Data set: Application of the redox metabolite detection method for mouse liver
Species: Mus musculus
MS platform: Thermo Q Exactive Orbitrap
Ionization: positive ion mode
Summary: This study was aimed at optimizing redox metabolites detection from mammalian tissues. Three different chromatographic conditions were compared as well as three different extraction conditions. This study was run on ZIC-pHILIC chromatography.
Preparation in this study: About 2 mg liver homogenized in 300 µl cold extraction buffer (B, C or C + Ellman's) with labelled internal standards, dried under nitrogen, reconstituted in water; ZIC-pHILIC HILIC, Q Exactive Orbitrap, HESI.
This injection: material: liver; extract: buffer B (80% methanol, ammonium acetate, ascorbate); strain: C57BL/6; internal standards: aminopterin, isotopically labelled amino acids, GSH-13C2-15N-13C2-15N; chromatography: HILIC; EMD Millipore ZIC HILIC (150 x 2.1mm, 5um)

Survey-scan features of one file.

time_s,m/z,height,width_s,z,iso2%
525,221.063,1.6e5,21,-,-
525,146.165,1.4e5,49,-,-
525,164.085,9.8e4,19,-,-
525,318.129,8.6e4,18,-,-
525,184.045,8.4e4,24,-,-
525,339.059,7.1e4,31,-,-
525,334.098,6.6e4,12,-,-
525,161.092,4.7e4,16,-,-
525,508.145,4.6e4,9,-,-
525,143.019,4.5e4,21,-,-
525,362.211,4.5e4,56,-,-
525,499.205,4.1e4,30,-,-
525,138.066,4.1e4,18,-,-
525,146.081,3.5e4,21,-,-
525,259.573,3.1e4,9,-,-
525,74.014,2.8e4,6,-,-
525,177.212,2.8e4,48,-,-
526,194.033,1.9e5,16,-,-
526,165.051,1.7e5,28,-,-
526,335.094,1.2e5,15,-,-
526,549.413,1.1e5,31,-,-
526,389.047,1.1e5,10,-,-
526,200.044,1.0e5,13,-,-
526,385.149,9.1e4,34,-,-
526,399.081,7.6e4,28,-,-
526,710.095,7.4e4,13,-,-
526,74.099,7.4e4,13,-,-
526,179.056,7.4e4,16,-,-
526,158.997,6.7e4,18,-,-
526,219.018,6.6e4,28,-,-
526,333.569,6.4e4,9,-,-
526,101.107,6.4e4,73,-,-
526,209.033,6.3e4,24,-,-
526,494.353,6.2e4,31,-,-
526,75.094,5.3e4,95,-,-
526,369.061,4.9e4,7,-,-
526,406.079,4.9e4,19,-,-
526,255.018,4.7e4,7,-,-
526,81.045,4.6e4,15,-,-
526,106.086,4.5e4,21,-,-
526,229.235,4.2e4,36,-,-
526,142.035,4.2e4,30,-,-
526,278.269,3.1e4,12,-,-
526,177.086,2.9e4,7,-,-
528,210.089,1.7e5,18,-,-
528,401.214,1.2e5,25,1,-
528,253.023,1.1e5,13,-,-
528,367.065,9.4e4,12,-,-
528,413.083,6.1e4,21,-,-
528,279.038,5.2e4,21,-,-
528,220.557,4.9e4,9,-,-
528,251.123,4.5e4,10,-,-
529,276.191,1.2e5,7,-,-
529,469.079,7.8e4,19,-,-
529,124.039,4.5e4,89,-,-
531,136.048,1.8e5,10,-,-
531,221.111,1.7e5,15,-,-
531,366.128,1.7e5,12,-,-
531,140.002,1.4e5,34,-,-
531,240.096,1.2e5,10,-,-
531,156.025,6.7e4,19,-,-
531,250.188,5.4e4,65,-,-
531,265.085,5.3e4,10,-,-
531,156.088,5.1e4,12,-,-
531,158.077,3.4e4,10,-,-
532,158.081,1.5e5,22,-,-
532,328.054,1.3e5,16,-,-
532,524.095,1.1e5,13,-,-
532,790.102,6.6e4,9,-,-
532,145.050,6.0e4,39,-,-
532,179.156,6.0e4,59,-,-
532,126.055,4.5e4,7,-,-
534,124.999,1.0e5,6,-,-
534,221.018,9.7e4,9,-,-
534,250.111,7.8e4,7,-,-
535,469.046,1.7e5,12,-,-
535,111.075,1.6e5,22,-,-
535,361.165,1.5e5,13,-,-
535,468.141,1.2e5,9,-,-
535,337.010,6.8e4,7,-,-
535,114.055,5.1e4,33,-,-
535,463.147,5.0e4,87,-,-
537,215.070,1.9e5,13,-,-
537,116.071,1.9e5,10,-,-
537,389.179,1.7e5,7,-,-
537,86.060,1.5e5,18,-,-
537,108.011,1.4e5,6,-,-
537,138.055,1.3e5,9,-,-
537,144.102,1.2e5,21,-,-
537,137.046,1.1e5,9,-,-
537,268.104,8.8e4,24,-,-
537,218.139,8.4e4,13,-,-
537,425.287,8.2e4,33,-,-
537,166.086,7.5e4,9,-,-
537,158.118,6.8e4,15,-,-
537,150.027,6.7e4,42,-,-
537,112.087,6.2e4,25,-,-
537,83.086,5.5e4,66,-,-
537,164.091,5.1e4,31,-,-
537,150.113,4.9e4,28,-,-
